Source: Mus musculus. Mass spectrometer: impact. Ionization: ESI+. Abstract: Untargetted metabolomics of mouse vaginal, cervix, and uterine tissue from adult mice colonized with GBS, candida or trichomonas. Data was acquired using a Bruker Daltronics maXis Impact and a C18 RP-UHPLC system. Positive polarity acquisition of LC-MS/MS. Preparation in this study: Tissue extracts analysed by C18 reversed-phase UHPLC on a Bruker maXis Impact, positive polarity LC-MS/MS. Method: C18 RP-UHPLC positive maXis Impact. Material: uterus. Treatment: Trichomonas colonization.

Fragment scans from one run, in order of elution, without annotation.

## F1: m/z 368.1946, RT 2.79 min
BEGIN PEAKS
176.107=64
283.141=137
368.194=999
END PEAKS

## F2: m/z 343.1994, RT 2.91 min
BEGIN PEAKS
81.072=46
84.082=39
99.044=53
123.117=177
124.119=45
145.049=545
162.078=30
202.106=999
203.109=46
313.200=31
END PEAKS

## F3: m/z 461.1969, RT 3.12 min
BEGIN PEAKS
102.093=10
129.102=21
459.181=177
461.197=999
END PEAKS

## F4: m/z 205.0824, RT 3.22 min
BEGIN PEAKS
106.067=47
131.062=79
132.069=14
136.027=25
142.019=14
163.035=205
164.043=999
165.048=106
166.039=15
205.084=31
END PEAKS

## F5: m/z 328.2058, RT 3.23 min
BEGIN PEAKS
81.071=182
102.094=109
123.119=238
143.097=166
145.051=486
159.066=109
202.111=999
203.113=106
216.127=231
245.153=84
END PEAKS

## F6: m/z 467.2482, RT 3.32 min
BEGIN PEAKS
116.070=76
120.080=74
129.100=175
155.071=96
169.131=73
190.120=99
297.157=112
382.208=999
383.208=310
384.211=75
END PEAKS

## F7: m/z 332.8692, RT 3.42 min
BEGIN PEAKS
99.043=135
115.037=183
123.116=569
143.092=492
145.048=548
159.064=477
202.105=999
216.121=972
227.138=139
245.147=166
END PEAKS

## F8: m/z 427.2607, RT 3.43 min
BEGIN PEAKS
99.044=74
102.092=44
115.036=133
123.115=174
145.048=55
159.065=322
202.107=125
216.121=999
217.124=41
285.177=42
END PEAKS

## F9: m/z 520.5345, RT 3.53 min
BEGIN PEAKS
84.081=420
129.100=516
271.048=333
452.231=337
517.224=595
518.223=999
END PEAKS

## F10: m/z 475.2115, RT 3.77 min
BEGIN PEAKS
102.092=338
123.116=112
128.106=49
129.101=48
403.191=259
404.194=60
473.182=52
473.287=140
475.212=999
END PEAKS

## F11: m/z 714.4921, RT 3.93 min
BEGIN PEAKS
84.082=309
86.098=401
102.057=234
104.054=275
110.072=246
129.104=999
136.077=473
149.075=240
187.146=478
260.109=545
END PEAKS

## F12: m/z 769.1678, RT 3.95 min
BEGIN PEAKS
84.083=258
86.099=359
104.054=307
129.104=999
136.078=314
149.076=244
187.147=383
215.141=261
260.110=673
668.917=267
END PEAKS

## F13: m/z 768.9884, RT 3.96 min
BEGIN PEAKS
84.083=325
86.098=360
102.056=245
104.054=352
129.104=999
136.077=244
149.076=248
187.146=276
215.142=281
260.110=604
END PEAKS

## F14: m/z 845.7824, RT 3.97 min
BEGIN PEAKS
84.082=319
86.098=381
129.103=798
149.075=273
187.146=426
215.144=367
260.111=999
373.193=394
668.920=333
732.966=337
END PEAKS

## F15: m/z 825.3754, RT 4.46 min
BEGIN PEAKS
86.098=29
120.080=67
129.103=56
155.071=27
823.375=28
825.374=999
END PEAKS

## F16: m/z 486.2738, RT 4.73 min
BEGIN PEAKS
121.048=60
134.054=38
135.068=39
428.854=40
484.263=122
486.275=999
END PEAKS

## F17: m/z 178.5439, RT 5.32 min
BEGIN PEAKS
70.982=141
91.054=83
105.033=89
152.061=999
153.070=948
END PEAKS

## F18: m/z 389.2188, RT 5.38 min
BEGIN PEAKS
202.105=34
389.221=999
END PEAKS

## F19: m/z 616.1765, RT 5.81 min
BEGIN PEAKS
498.152=11
540.019=19
555.169=22
557.163=272
558.170=119
559.170=16
614.179=49
616.177=999
END PEAKS

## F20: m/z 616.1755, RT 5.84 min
BEGIN PEAKS
555.163=24
557.164=248
558.165=99
559.165=25
614.123=14
614.185=85
616.176=999
END PEAKS

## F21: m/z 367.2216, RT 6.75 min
BEGIN PEAKS
131.083=124
143.086=130
145.096=91
146.097=134
172.048=89
253.079=117
347.193=199
365.136=590
365.202=999
367.216=125
END PEAKS

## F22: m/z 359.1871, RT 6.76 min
BEGIN PEAKS
146.992=53
165.007=73
203.056=82
236.068=70
241.073=56
247.064=56
254.081=100
341.177=918
342.180=196
359.186=999
END PEAKS

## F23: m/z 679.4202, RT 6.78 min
BEGIN PEAKS
184.073=139
341.177=384
342.179=73
359.187=999
360.190=187
361.202=108
375.181=47
377.198=475
378.199=127
379.213=52
END PEAKS

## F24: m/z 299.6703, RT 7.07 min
BEGIN PEAKS
104.107=610
112.990=363
125.000=224
131.001=333
136.930=232
172.951=290
184.072=999
198.965=312
216.975=347
228.977=286
END PEAKS

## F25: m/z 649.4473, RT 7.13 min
BEGIN PEAKS
124.997=39
184.071=999
185.078=39
466.241=34
646.400=80
647.404=73
649.443=734
END PEAKS

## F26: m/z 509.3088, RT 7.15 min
BEGIN PEAKS
167.980=36
184.070=78
367.320=68
368.326=41
371.255=32
393.234=67
449.231=41
450.248=33
507.309=177
509.310=999
END PEAKS

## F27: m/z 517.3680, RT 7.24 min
BEGIN PEAKS
184.072=102
515.322=58
517.366=999
END PEAKS

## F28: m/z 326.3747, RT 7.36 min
BEGIN PEAKS
186.219=287
326.375=999
END PEAKS

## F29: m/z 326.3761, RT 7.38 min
BEGIN PEAKS
186.220=202
326.376=999
END PEAKS

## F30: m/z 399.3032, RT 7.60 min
BEGIN PEAKS
86.096=10
184.069=16
217.107=10
231.077=14
311.294=11
331.218=14
339.217=13
399.304=999
END PEAKS

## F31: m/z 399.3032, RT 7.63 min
BEGIN PEAKS
171.115=12
175.014=20
184.073=14
217.103=9
311.288=26
337.201=25
399.303=999
END PEAKS

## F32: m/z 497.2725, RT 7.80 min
BEGIN PEAKS
158.960=52
184.070=98
264.266=51
362.249=70
371.259=110
371.763=83
380.268=64
441.209=232
442.215=120
497.273=999
END PEAKS

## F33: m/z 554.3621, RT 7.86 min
BEGIN PEAKS
184.070=30
299.194=42
411.338=30
425.310=47
497.274=37
554.365=999
END PEAKS

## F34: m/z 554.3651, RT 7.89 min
BEGIN PEAKS
184.069=93
554.365=999
END PEAKS

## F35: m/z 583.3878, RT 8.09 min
BEGIN PEAKS
117.089=26
184.073=20
519.260=22
583.385=999
END PEAKS

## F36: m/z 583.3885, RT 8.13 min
BEGIN PEAKS
184.071=22
184.885=19
583.387=999
END PEAKS

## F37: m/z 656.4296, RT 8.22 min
BEGIN PEAKS
184.067=93
519.253=59
653.401=106
654.400=77
656.432=999
END PEAKS

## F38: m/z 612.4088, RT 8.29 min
BEGIN PEAKS
184.073=21
612.405=999
END PEAKS

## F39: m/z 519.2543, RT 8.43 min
BEGIN PEAKS
184.073=52
516.385=52
519.253=999
END PEAKS

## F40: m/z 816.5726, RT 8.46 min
BEGIN PEAKS
146.979=58
184.070=999
185.073=77
629.468=56
630.470=57
754.461=60
757.504=137
758.506=63
813.535=55
816.572=124
END PEAKS

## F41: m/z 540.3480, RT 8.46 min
BEGIN PEAKS
327.223=59
441.215=63
497.269=443
498.279=126
538.300=46
540.347=999
END PEAKS

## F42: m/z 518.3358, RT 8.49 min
BEGIN PEAKS
184.066=204
363.168=104
515.304=152
515.368=145
516.336=159
518.334=999
END PEAKS

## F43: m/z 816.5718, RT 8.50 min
BEGIN PEAKS
146.979=52
184.070=999
185.074=87
630.468=42
633.511=31
754.459=35
757.503=108
758.505=54
813.534=40
816.574=102
END PEAKS

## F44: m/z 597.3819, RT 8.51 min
BEGIN PEAKS
89.059=20
177.108=25
184.070=24
327.220=23
595.358=41
597.380=999
END PEAKS

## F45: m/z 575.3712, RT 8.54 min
BEGIN PEAKS
133.084=25
177.107=30
572.351=29
573.369=28
575.369=999
END PEAKS

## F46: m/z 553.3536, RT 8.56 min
BEGIN PEAKS
133.084=39
144.076=38
337.194=35
550.363=45
550.616=82
551.613=49
553.355=999
END PEAKS

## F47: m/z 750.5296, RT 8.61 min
BEGIN PEAKS
184.070=999
185.073=99
361.269=326
362.271=85
385.264=54
387.280=71
390.271=55
694.500=55
747.501=61
750.536=87
END PEAKS

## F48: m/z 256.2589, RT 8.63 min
BEGIN PEAKS
69.070=57
70.062=58
84.080=205
98.095=53
238.248=130
256.259=999
END PEAKS

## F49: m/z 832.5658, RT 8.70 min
BEGIN PEAKS
146.979=216
184.069=999
646.480=53
649.507=144
650.511=82
651.526=56
773.494=113
774.500=70
829.541=62
832.565=249
END PEAKS

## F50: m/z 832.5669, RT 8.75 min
BEGIN PEAKS
146.978=216
184.070=999
646.476=64
649.505=207
650.507=90
651.519=84
773.496=169
774.499=85
829.533=72
832.567=268
END PEAKS

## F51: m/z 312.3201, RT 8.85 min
BEGIN PEAKS
88.075=117
312.319=999
END PEAKS

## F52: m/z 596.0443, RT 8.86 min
BEGIN PEAKS
158.960=77
184.071=107
593.381=88
596.049=999
END PEAKS

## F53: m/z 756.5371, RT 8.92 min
BEGIN PEAKS
86.095=34
146.979=247
184.069=999
185.073=36
551.493=93
573.473=120
574.480=54
697.463=155
698.467=65
756.537=251
END PEAKS

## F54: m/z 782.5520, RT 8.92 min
BEGIN PEAKS
146.978=267
184.069=999
577.508=68
599.489=117
600.490=47
723.478=123
724.486=57
779.497=60
780.513=62
782.552=238
END PEAKS

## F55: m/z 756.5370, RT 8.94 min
BEGIN PEAKS
86.094=44
146.978=335
184.069=999
551.493=128
552.496=53
573.476=141
574.479=53
697.464=200
698.468=95
756.537=280
END PEAKS

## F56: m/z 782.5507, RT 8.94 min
BEGIN PEAKS
146.978=343
184.069=999
577.508=84
599.489=152
600.493=69
723.480=190
724.481=79
779.488=67
780.495=53
782.553=314
END PEAKS

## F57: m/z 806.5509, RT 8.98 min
BEGIN PEAKS
86.095=24
146.978=118
184.069=999
185.072=50
621.475=38
625.504=43
745.465=33
749.493=47
804.534=40
806.552=33
END PEAKS

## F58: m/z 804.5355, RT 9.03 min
BEGIN PEAKS
86.095=41
146.978=154
184.069=999
185.071=37
621.472=124
622.475=49
745.459=99
746.466=58
749.493=39
804.536=166
END PEAKS

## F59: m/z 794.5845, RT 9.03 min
BEGIN PEAKS
146.978=130
184.069=999
185.072=62
613.467=61
651.519=59
733.496=89
735.508=50
737.458=49
792.570=94
794.585=92
END PEAKS

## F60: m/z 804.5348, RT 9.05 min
BEGIN PEAKS
146.978=202
184.068=999
599.490=53
621.472=221
622.476=81
625.503=38
745.462=172
746.465=75
749.492=48
804.534=231
END PEAKS

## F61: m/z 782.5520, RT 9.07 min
BEGIN PEAKS
86.095=27
146.978=110
184.069=999
185.072=50
577.508=29
599.488=44
600.492=25
723.478=55
724.481=26
782.552=157
END PEAKS

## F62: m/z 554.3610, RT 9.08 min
BEGIN PEAKS
166.087=38
551.618=98
552.015=44
554.360=999
END PEAKS

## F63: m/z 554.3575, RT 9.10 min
BEGIN PEAKS
158.957=50
551.623=112
554.362=999
END PEAKS

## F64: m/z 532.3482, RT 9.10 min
BEGIN PEAKS
166.088=43
530.324=61
530.359=42
532.346=999
END PEAKS

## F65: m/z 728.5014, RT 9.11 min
BEGIN PEAKS
86.094=45
146.978=276
184.068=999
337.265=75
339.280=81
362.270=37
523.462=83
545.442=74
669.430=110
670.435=52
END PEAKS

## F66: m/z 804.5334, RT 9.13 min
BEGIN PEAKS
86.094=79
146.978=417
184.069=999
313.267=51
599.491=108
621.471=509
622.476=234
745.462=398
746.464=167
804.534=541
END PEAKS

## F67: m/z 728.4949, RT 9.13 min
BEGIN PEAKS
124.997=30
146.978=199
184.068=999
337.267=88
339.281=55
523.464=59
545.440=82
669.434=90
670.443=33
728.487=622
END PEAKS

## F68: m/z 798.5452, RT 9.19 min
BEGIN PEAKS
146.978=123
184.069=999
185.072=67
613.466=27
621.471=114
655.548=29
745.465=79
780.541=26
796.526=49
796.599=37
END PEAKS

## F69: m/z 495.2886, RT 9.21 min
BEGIN PEAKS
158.958=10
226.949=13
495.289=999
END PEAKS

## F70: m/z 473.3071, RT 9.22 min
BEGIN PEAKS
249.062=207
250.065=54
305.122=651
306.127=74
361.184=999
362.187=290
417.245=292
473.312=78
END PEAKS

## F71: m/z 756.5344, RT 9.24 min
BEGIN PEAKS
146.978=244
184.069=999
551.490=71
573.472=85
574.476=34
695.446=33
697.462=102
698.468=44
754.519=46
756.534=170
END PEAKS

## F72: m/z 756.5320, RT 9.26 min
BEGIN PEAKS
146.978=255
184.068=999
551.490=74
571.457=43
573.471=85
695.446=40
697.462=117
698.466=50
754.519=72
756.534=179
END PEAKS

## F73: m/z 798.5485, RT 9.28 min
BEGIN PEAKS
146.978=166
184.068=999
185.071=64
599.487=39
621.470=150
655.546=29
737.492=30
745.462=106
780.535=39
796.575=42
END PEAKS

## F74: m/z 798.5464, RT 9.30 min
BEGIN PEAKS
146.978=183
184.068=999
185.072=50
599.488=43
621.470=132
655.551=31
745.459=92
780.537=35
796.561=41
798.544=33
END PEAKS

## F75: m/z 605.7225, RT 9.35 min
BEGIN PEAKS
184.069=273
602.445=244
605.722=999
END PEAKS

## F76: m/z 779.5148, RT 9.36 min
BEGIN PEAKS
86.095=37
146.978=254
184.068=999
185.071=47
577.504=86
578.508=29
599.486=156
600.488=42
723.476=167
724.477=49
END PEAKS

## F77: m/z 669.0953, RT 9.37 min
BEGIN PEAKS
283.257=71
311.284=143
666.398=71
667.442=74
669.091=999
END PEAKS

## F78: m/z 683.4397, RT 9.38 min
BEGIN PEAKS
681.456=59
683.431=999
END PEAKS

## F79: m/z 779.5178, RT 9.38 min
BEGIN PEAKS
86.095=40
146.978=330
184.068=999
185.071=36
577.504=109
578.511=31
599.486=182
600.490=45
723.476=221
724.479=63
END PEAKS

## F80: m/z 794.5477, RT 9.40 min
BEGIN PEAKS
86.094=54
146.977=234
184.068=999
185.071=91
651.518=50
733.491=163
734.500=67
735.502=77
782.547=50
792.567=138
END PEAKS

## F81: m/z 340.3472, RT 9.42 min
BEGIN PEAKS
88.074=102
338.327=69
340.348=999
END PEAKS

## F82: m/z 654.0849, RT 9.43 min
BEGIN PEAKS
244.163=88
654.084=999
END PEAKS

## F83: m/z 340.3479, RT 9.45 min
BEGIN PEAKS
88.074=150
338.339=29
340.348=999
END PEAKS

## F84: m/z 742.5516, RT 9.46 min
BEGIN PEAKS
146.978=67
184.068=999
185.070=41
537.508=49
683.482=116
684.487=53
717.458=23
717.788=24
740.537=29
742.551=118
END PEAKS

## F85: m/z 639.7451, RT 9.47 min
BEGIN PEAKS
639.411=999
639.743=946
640.078=693
END PEAKS

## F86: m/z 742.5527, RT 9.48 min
BEGIN PEAKS
86.095=34
146.977=79
184.068=999
185.070=44
537.508=43
681.462=32
683.481=162
684.481=60
740.540=30
742.554=131
END PEAKS

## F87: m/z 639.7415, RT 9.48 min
BEGIN PEAKS
283.259=39
639.739=999
END PEAKS

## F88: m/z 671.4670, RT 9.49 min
BEGIN PEAKS
184.067=53
283.254=57
335.207=70
668.756=241
669.090=316
669.428=182
669.754=56
671.466=999
END PEAKS

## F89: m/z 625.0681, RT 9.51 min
BEGIN PEAKS
216.914=26
413.963=29
415.958=24
475.980=42
477.973=51
539.992=117
557.998=50
622.013=999
623.018=160
625.067=340
END PEAKS

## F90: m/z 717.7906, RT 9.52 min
BEGIN PEAKS
124.994=13
184.068=999
185.072=40
576.488=12
709.458=11
715.499=51
717.792=175
END PEAKS

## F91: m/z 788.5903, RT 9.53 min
BEGIN PEAKS
86.094=16
124.996=17
146.977=31
184.068=999
185.071=59
605.533=15
786.520=123
786.572=53
787.024=116
788.593=35
END PEAKS

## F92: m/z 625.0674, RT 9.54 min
BEGIN PEAKS
226.946=21
331.944=21
393.956=34
455.978=27
475.975=25
477.969=51
539.987=88
622.012=999
623.015=192
625.065=282
END PEAKS

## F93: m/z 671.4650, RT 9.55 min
BEGIN PEAKS
184.067=50
283.256=40
335.209=95
668.760=63
669.105=47
669.451=154
671.466=999
END PEAKS

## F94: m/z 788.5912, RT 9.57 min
BEGIN PEAKS
124.996=16
146.978=37
184.068=999
185.070=55
603.516=17
733.498=15
785.556=18
786.520=194
787.023=221
788.595=29
END PEAKS

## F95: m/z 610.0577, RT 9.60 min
BEGIN PEAKS
184.067=86
200.946=58
281.286=99
282.271=240
283.267=98
299.300=168
309.316=74
310.306=210
565.553=176
610.059=999
END PEAKS

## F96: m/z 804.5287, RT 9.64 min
BEGIN PEAKS
146.977=601
184.067=999
621.468=277
623.479=159
625.498=187
745.452=151
746.458=103
747.467=118
749.485=202
804.528=226
END PEAKS

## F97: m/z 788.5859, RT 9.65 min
BEGIN PEAKS
146.976=27
184.067=999
185.071=61
603.518=17
649.494=19
785.553=24
786.519=132
786.572=70
787.018=122
788.590=32
END PEAKS

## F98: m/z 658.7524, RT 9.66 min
BEGIN PEAKS
656.404=58
658.755=999
END PEAKS

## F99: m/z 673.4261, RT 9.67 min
BEGIN PEAKS
226.944=59
653.395=49
670.381=81
670.460=115
671.466=304
673.426=999
END PEAKS

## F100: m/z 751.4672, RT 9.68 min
BEGIN PEAKS
146.977=999
184.067=571
549.471=245
551.485=279
571.450=294
572.459=118
573.467=258
695.444=405
697.459=267
751.477=280
END PEAKS
